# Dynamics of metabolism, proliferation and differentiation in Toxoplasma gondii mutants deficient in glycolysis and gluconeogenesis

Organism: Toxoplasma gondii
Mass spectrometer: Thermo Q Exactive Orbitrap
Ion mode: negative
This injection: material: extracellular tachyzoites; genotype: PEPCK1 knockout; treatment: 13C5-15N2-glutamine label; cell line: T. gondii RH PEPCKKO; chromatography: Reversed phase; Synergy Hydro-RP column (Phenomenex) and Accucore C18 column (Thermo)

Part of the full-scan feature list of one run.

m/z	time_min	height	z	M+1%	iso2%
115.020	1.16	1.1e5	-	-	-
288.877	1.16	1.0e5	-	-	-
373.024	1.16	9.9e4	-	-	-
144.065	1.16	9.1e4	-	-	-
134.942	1.16	9.0e4	-	-	-
338.833	1.16	7.9e4	-	-	-
214.883	1.17	3.2e5	-	-	-
272.018	1.17	3.0e5	-	-	-
317.954	1.17	2.1e5	-	-	-
345.111	1.17	2.1e5	-	-	-
316.115	1.17	1.8e5	-	-	-
254.063	1.17	1.4e5	-	-	-
532.924	1.17	1.1e5	-	-	-
187.990	1.17	1.1e5	-	-	-
127.014	1.17	9.1e4	-	-	-
133.051	1.17	3.3e5	-	-	-
259.995	1.17	3.1e5	-	-	-
136.052	1.17	2.2e5	-	-	-
254.008	1.17	2.0e5	-	-	-
330.801	1.17	1.8e5	-	-	-
186.045	1.17	1.5e5	-	-	-
505.159	1.17	1.5e5	-	-	-
261.919	1.17	1.3e5	-	-	-
430.983	1.17	1.3e5	-	-	-
319.951	1.17	1.2e5	-	-	-
269.073	1.17	1.2e5	-	-	-
132.041	1.17	1.1e5	-	-	-
207.981	1.17	1.1e5	-	-	-
119.946	1.17	9.7e4	-	-	-
145.013	1.17	8.9e4	-	-	-
295.984	1.17	7.7e4	-	-	-
140.916	1.18	2.0e5	-	-	-
317.052	1.18	1.3e5	-	-	-
352.112	1.18	9.3e4	-	-	-
132.945	1.18	3.4e5	-	-	-
189.040	1.18	2.2e5	-	-	-
346.125	1.18	2.1e5	-	-	-
325.018	1.18	2.1e5	-	-	-
251.963	1.18	1.9e5	-	-	-
270.846	1.18	1.9e5	-	-	-
617.130	1.18	1.5e5	-	-	-
164.011	1.18	1.1e5	-	-	-
172.012	1.18	1.1e5	-	-	-
166.013	1.18	8.9e4	-	-	-
172.022	1.19	2.3e5	-	-	-
317.099	1.19	1.9e5	-	-	-
229.971	1.19	1.8e5	-	-	-
207.989	1.19	1.8e5	-	-	-
305.034	1.19	1.7e5	-	-	-
232.026	1.19	1.6e5	-	-	-
294.086	1.19	1.5e5	-	-	-
270.024	1.19	1.2e5	-	-	-
483.177	1.19	1.0e5	-	-	-
378.119	1.19	7.3e4	-	-	-
245.043	1.19	8.4e4	-	-	-
122.906	1.20	1.4e5	-	-	-
136.916	1.20	1.0e5	-	-	-
256.999	1.20	1.0e5	-	-	-
237.065	1.20	1.9e5	-	-	-
331.134	1.20	1.4e5	-	-	-
358.054	1.20	1.3e5	-	-	-
253.999	1.20	1.2e5	-	-	-
282.084	1.20	1.1e5	-	-	-
142.974	1.20	8.8e4	-	-	-
362.121	1.20	1.5e5	-	-	-
274.887	1.20	1.3e5	-	-	-
130.050	1.20	1.1e5	-	-	-
488.895	1.20	7.6e4	-	-	-
306.076	1.21	2.5e5	-	-	-
216.928	1.21	2.1e5	-	-	-
236.866	1.21	2.0e5	-	-	-
376.137	1.21	1.8e5	-	-	-
260.929	1.21	1.7e5	-	-	-
202.970	1.21	1.6e5	-	-	-
303.084	1.21	1.5e5	-	-	-
289.104	1.21	1.4e5	-	-	-
278.063	1.21	1.4e5	-	-	-
218.066	1.21	1.3e5	-	-	-
323.028	1.21	1.1e5	-	-	-
476.193	1.21	1.0e5	-	-	-
247.083	1.21	1.0e5	-	-	-
272.031	1.21	9.3e4	-	-	-
275.068	1.21	9.2e4	-	-	-
388.089	1.21	8.0e4	-	-	-
431.179	1.22	3.5e5	-	-	-
190.036	1.22	3.5e5	-	-	-
361.065	1.22	3.4e5	-	-	-
300.049	1.22	3.2e5	-	-	-
303.139	1.22	3.0e5	-	-	-
191.019	1.22	3.0e5	-	-	-
387.152	1.22	2.3e5	-	-	-
115.002	1.22	2.3e5	-	-	-
359.157	1.22	2.2e5	-	-	-
402.172	1.22	2.2e5	-	-	-
272.125	1.22	2.0e5	-	-	-
278.071	1.22	1.9e5	-	-	-
357.142	1.22	1.8e5	-	-	-
606.075	1.22	1.8e5	-	-	-
176.974	1.22	1.7e5	-	-	-
417.163	1.22	1.6e5	-	-	-
355.162	1.22	1.6e5	-	-	-
296.082	1.22	1.6e5	-	-	-
211.002	1.22	1.6e5	-	-	-
285.099	1.22	1.5e5	-	-	-
280.102	1.22	1.2e5	-	-	-
329.155	1.22	1.2e5	-	-	-
176.984	1.22	1.1e5	-	-	-
308.101	1.22	1.1e5	-	-	-
236.856	1.22	1.0e5	-	-	-
201.076	1.22	9.8e4	-	-	-
482.997	1.22	8.4e4	-	-	-
194.964	1.22	7.7e4	-	-	-
353.160	1.23	2.8e5	-	-	-
174.977	1.23	2.4e5	-	-	-
345.150	1.23	2.0e5	-	-	-
219.077	1.23	1.7e5	-	-	-
439.072	1.23	1.6e5	-	-	-
103.021	1.23	1.6e5	-	-	-
333.150	1.23	8.3e4	-	-	-
161.044	1.23	1.5e5	-	-	-
190.046	1.23	9.8e4	-	-	-
123.036	1.24	2.3e5	-	-	-
244.100	1.24	2.3e5	-	-	-
258.932	1.24	2.0e5	-	-	-
358.126	1.24	2.0e5	-	-	-
354.125	1.24	1.5e5	-	-	-
146.081	1.24	9.7e4	-	-	-
220.028	1.24	9.7e4	-	-	-
350.103	1.24	8.8e4	-	-	-
368.123	1.24	3.6e5	-	-	-
300.120	1.24	2.8e5	-	-	-
189.019	1.24	2.7e5	-	-	-
458.186	1.24	2.7e5	-	-	-
409.150	1.24	2.6e5	-	-	-
236.950	1.24	2.6e5	-	-	-
456.202	1.24	2.6e5	-	-	-
440.133	1.24	2.5e5	-	-	-
265.083	1.24	2.5e5	-	-	-
213.088	1.24	2.4e5	-	-	-
340.152	1.24	2.4e5	-	-	-
372.141	1.24	2.3e5	-	-	-
293.055	1.24	2.2e5	-	-	-
340.143	1.24	2.0e5	-	-	-
265.055	1.24	1.9e5	-	-	-
238.947	1.24	1.8e5	-	-	-
283.088	1.24	1.7e5	-	-	-
356.147	1.24	1.7e5	-	-	-
257.114	1.24	1.7e5	-	-	-
342.131	1.24	1.6e5	-	-	-
402.105	1.24	1.6e5	-	-	-
381.114	1.24	1.6e5	-	-	-
235.072	1.24	1.6e5	-	-	-
445.194	1.24	1.3e5	-	-	-
386.113	1.24	1.2e5	-	-	-
395.134	1.24	1.2e5	-	-	-
370.120	1.24	1.2e5	-	-	-
327.113	1.24	1.2e5	-	-	-
303.087	1.24	1.2e5	-	-	-
250.092	1.24	1.2e5	-	-	-
233.060	1.24	1.2e5	-	-	-
240.982	1.24	1.1e5	-	-	-
289.086	1.24	1.1e5	-	-	-
341.147	1.24	1.0e5	-	-	-
336.133	1.24	1.0e5	-	-	-
261.042	1.24	9.5e4	-	-	-
340.074	1.25	3.4e5	-	-	-
164.071	1.25	3.0e5	-	-	-
284.125	1.25	2.7e5	-	-	-
287.125	1.25	2.5e5	-	-	-
273.109	1.25	2.2e5	-	-	-
286.141	1.25	2.1e5	-	-	-
373.173	1.25	2.0e5	-	-	-
472.205	1.25	1.7e5	-	-	-
339.116	1.25	1.6e5	-	-	-
437.215	1.25	1.5e5	-	-	-
287.088	1.25	1.4e5	-	-	-
227.103	1.25	1.3e5	-	-	-
364.149	1.25	1.3e5	-	-	-
362.056	1.25	1.1e5	-	-	-
343.162	1.25	1.1e5	-	-	-
372.094	1.25	1.1e5	-	-	-
389.168	1.25	1.1e5	-	-	-
403.184	1.25	9.6e4	-	-	-
352.128	1.25	2.9e5	-	-	-
147.065	1.25	2.8e5	-	-	-
415.184	1.25	2.7e5	-	-	-
283.047	1.25	2.5e5	-	-	-
277.086	1.25	2.3e5	-	-	-
384.136	1.25	1.9e5	-	-	-
332.096	1.25	1.8e5	-	-	-
334.108	1.25	1.2e5	-	-	-
280.077	1.25	1.2e5	-	-	-
322.118	1.25	1.1e5	-	-	-
339.064	1.25	9.2e4	-	-	-
239.103	1.25	1.8e5	-	-	-
399.188	1.25	1.6e5	-	-	-
283.871	1.25	1.4e5	-	-	-
387.189	1.25	1.1e5	-	-	-
429.199	1.25	1.1e5	-	-	-
358.054	1.25	7.4e4	-	-	-
110.898	1.26	9.3e4	-	-	-
330.167	1.26	1.6e5	-	-	-
289.021	1.26	8.8e4	-	-	-
259.130	1.27	2.6e5	-	-	-
287.071	1.27	1.8e5	-	-	-
207.989	1.27	1.2e5	-	-	-
300.157	1.27	1.1e5	-	-	-
187.060	1.27	1.0e5	-	-	-
452.089	1.27	9.3e4	-	-	-
532.924	1.27	8.9e4	-	-	-
481.161	1.27	7.6e4	-	-	-
325.949	1.27	6.7e4	-	-	-
291.102	1.27	3.1e5	-	-	-
107.024	1.27	1.0e5	-	-	-
385.022	1.27	9.3e4	-	-	-
412.141	1.27	8.4e4	-	-	-
267.977	1.27	8.3e4	-	-	-
317.954	1.27	7.2e4	-	-	-
229.119	1.28	3.6e5	-	-	-
122.024	1.28	1.3e5	-	-	-
201.076	1.28	1.0e5	-	-	-
172.022	1.28	1.0e5	-	-	-
265.096	1.28	9.5e4	-	-	-
334.792	1.28	8.7e4	-	-	-
292.807	1.28	8.3e4	-	-	-
538.912	1.28	7.4e4	-	-	-
139.039	1.28	7.4e4	-	-	-
327.946	1.28	6.6e4	-	-	-
292.818	1.28	6.5e4	-	-	-
351.960	1.28	6.1e4	-	-	-
247.118	1.28	9.6e4	-	-	-
150.946	1.28	8.6e4	-	-	-
470.099	1.28	8.4e4	-	-	-
366.144	1.28	8.1e4	-	-	-
313.099	1.29	1.2e5	-	-	-
322.069	1.29	1.1e5	-	-	-
118.930	1.29	8.5e4	-	-	-
153.018	1.29	8.0e4	-	-	-
244.898	1.29	7.7e4	-	-	-
528.882	1.29	7.5e4	-	-	-
379.053	1.29	7.0e4	-	-	-
307.077	1.29	1.6e5	-	-	-
390.159	1.29	1.0e5	-	-	-
294.001	1.29	9.5e4	-	-	-
251.963	1.29	7.3e4	-	-	-
238.025	1.29	7.2e4	-	-	-
530.927	1.29	7.2e4	-	-	-
565.161	1.29	1.2e5	-	-	-
272.009	1.29	1.1e5	-	-	-
280.874	1.29	9.6e4	-	-	-
213.113	1.29	7.8e4	-	-	-
209.021	1.29	7.7e4	-	-	-
557.128	1.29	7.4e4	-	-	-
484.900	1.29	7.1e4	-	-	-
373.025	1.29	7.0e4	-	-	-
212.112	1.30	9.0e4	-	-	-
163.846	1.30	8.8e4	-	-	-
122.035	1.30	2.0e5	-	-	-
176.825	1.30	1.0e5	-	-	-
134.942	1.30	9.4e4	-	-	-
335.978	1.30	8.9e4	-	-	-
354.012	1.30	8.1e4	-	-	-
298.886	1.30	7.9e4	-	-	-
158.081	1.30	7.6e4	-	-	-
119.946	1.31	1.0e5	-	-	-
425.040	1.31	7.9e4	-	-	-
377.056	1.31	1.4e5	-	-	-
122.906	1.31	8.6e4	-	-	-
430.983	1.31	6.9e4	-	-	-
111.019	1.32	6.5e4	-	-	-
293.991	1.33	8.5e4	-	-	-
325.019	1.33	6.1e4	-	-	-
136.916	1.33	1.0e5	-	-	-
128.958	1.33	6.1e4	-	-	-
125.872	1.33	6.6e4	-	-	-
123.008	1.33	6.4e4	-	-	-
259.816	1.35	1.8e5	-	-	-
181.837	1.35	1.0e5	-	-	-
157.862	1.35	9.8e4	-	-	-
161.849	1.35	8.5e4	-	-	-
240.982	1.35	6.8e4	-	-	-
222.842	1.35	6.7e4	-	-	-
122.893	1.35	6.2e4	-	-	-
176.900	1.35	1.2e5	-	-	-
290.874	1.35	9.0e4	-	-	-
565.048	1.36	8.6e4	-	-	-
253.999	1.36	8.6e4	-	-	-
216.918	1.36	2.6e5	-	-	-
156.894	1.36	1.2e5	-	-	-
236.856	1.37	1.3e5	-	-	-
414.998	1.37	6.1e4	-	-	-
234.859	1.37	2.1e5	-	-	-
335.059	1.37	2.1e5	-	-	-
156.915	1.37	1.7e5	-	-	-
154.897	1.37	1.6e5	-	-	-
216.909	1.37	1.2e5	-	-	-
229.071	1.37	7.0e4	-	-	-
193.815	1.37	3.5e5	-	-	-
281.874	1.37	1.4e5	-	-	-
274.878	1.37	9.7e4	-	-	-
179.840	1.37	9.5e4	-	-	-
194.946	1.37	9.5e4	-	-	-
232.026	1.37	7.0e4	-	-	-
212.877	1.37	7.0e4	-	-	-
296.859	1.37	6.6e4	-	-	-
112.998	1.37	6.1e4	-	-	-
203.798	1.38	8.2e4	-	-	-
141.018	1.38	7.8e4	-	-	-
177.844	1.38	6.7e4	-	-	-
101.023	1.38	6.3e4	-	-	-
164.946	1.39	2.4e5	-	-	-
296.888	1.39	2.3e5	-	-	-
146.996	1.39	9.6e4	-	-	-
161.011	1.39	6.4e4	-	-	-
211.097	1.40	6.2e4	-	-	-
265.081	1.41	6.0e4	-	-	-
215.868	1.42	2.6e5	-	-	-
335.092	1.42	6.7e4	-	-	-
217.865	1.43	1.6e5	-	-	-
300.120	1.43	9.7e4	-	-	-
251.065	1.43	7.6e4	-	-	-
160.863	1.43	7.5e4	-	-	-
172.069	1.43	6.1e4	-	-	-
357.021	1.44	6.3e4	-	-	-
243.062	1.44	7.0e4	-	-	-
317.099	1.44	6.7e4	-	-	-
241.955	1.44	6.3e4	-	-	-
337.055	1.45	6.4e4	-	-	-
150.030	1.48	2.6e5	-	-	-
312.095	1.50	9.4e4	-	-	-
211.001	1.50	1.2e5	-	-	-
182.045	1.51	2.2e5	-	-	-
189.019	1.51	1.1e5	-	-	-
172.940	1.51	6.9e4	-	-	-
282.084	1.52	8.4e4	-	-	-
186.865	1.57	8.7e4	-	-	-
267.848	1.59	8.4e4	-	-	-
227.904	1.59	7.8e4	-	-	-
277.060	1.61	1.3e5	-	-	-
287.088	1.61	6.1e4	-	-	-
244.888	1.62	8.0e4	-	-	-
221.842	1.63	6.5e4	-	-	-
281.105	1.66	2.0e5	-	-	-
265.851	1.66	1.1e5	-	-	-
344.146	1.68	1.5e5	-	-	-
219.845	1.69	8.4e4	-	-	-
357.089	1.72	6.5e4	-	-	-
232.944	1.75	1.2e5	-	-	-
254.926	1.76	6.9e4	-	-	-
213.124	1.78	9.1e4	-	-	-
299.973	1.78	1.4e5	-	-	-
293.076	1.79	7.4e4	-	-	-
310.002	1.79	2.2e5	-	-	-
289.945	1.79	1.2e5	-	-	-
226.091	1.79	6.4e4	-	-	-
254.080	1.80	8.7e4	-	-	-
332.096	1.81	7.8e4	-	-	-
291.942	1.81	7.3e4	-	-	-
343.976	1.81	6.7e4	-	-	-
226.927	1.82	1.5e5	-	-	-
286.091	1.82	1.0e5	-	-	-
248.909	1.90	7.9e4	-	-	-
328.151	1.90	6.9e4	-	-	-
134.048	1.93	3.5e5	-	-	-
304.097	1.93	2.6e5	-	-	-
196.894	1.94	1.3e5	-	-	-
134.048	1.94	3.4e5	-	-	-
121.040	1.95	6.1e4	-	-	-
123.901	1.96	8.6e4	-	-	-
264.882	1.96	6.4e4	-	-	-
401.168	1.98	1.1e5	-	-	-
129.055	1.99	2.6e5	-	-	-
302.136	2.05	8.1e4	-	-	-
318.113	2.11	2.3e5	1	16	-
245.114	2.18	2.1e5	-	-	-
287.071	2.18	1.1e5	-	-	-
229.874	2.22	6.1e4	-	-	-
287.125	2.24	9.0e4	-	-	-
227.140	2.28	1.7e5	-	-	-
373.069	2.31	2.4e5	-	-	-
403.048	2.31	8.3e4	-	-	-
306.085	2.33	2.1e5	-	-	-
395.051	2.33	7.8e4	-	-	-
239.103	2.35	8.3e4	-	-	-
363.040	2.35	1.3e5	-	-	-
307.077	2.38	9.2e4	-	-	-
342.167	2.38	2.6e5	1	15	-
132.019	2.38	8.1e4	-	-	-
291.102	2.43	7.9e4	-	-	-
229.119	2.49	7.7e4	-	-	-
207.931	2.54	2.8e5	-	-	-
387.085	2.60	2.2e5	-	-	-
419.022	2.62	7.1e4	-	-	-
409.067	2.63	9.7e4	-	-	-
377.056	2.65	1.5e5	-	-	-
417.064	2.65	8.4e4	-	-	-
227.894	2.65	7.4e4	-	-	-
187.860	2.65	1.9e5	-	-	-
195.810	2.65	1.6e5	-	-	-
189.857	2.65	1.2e5	-	-	-
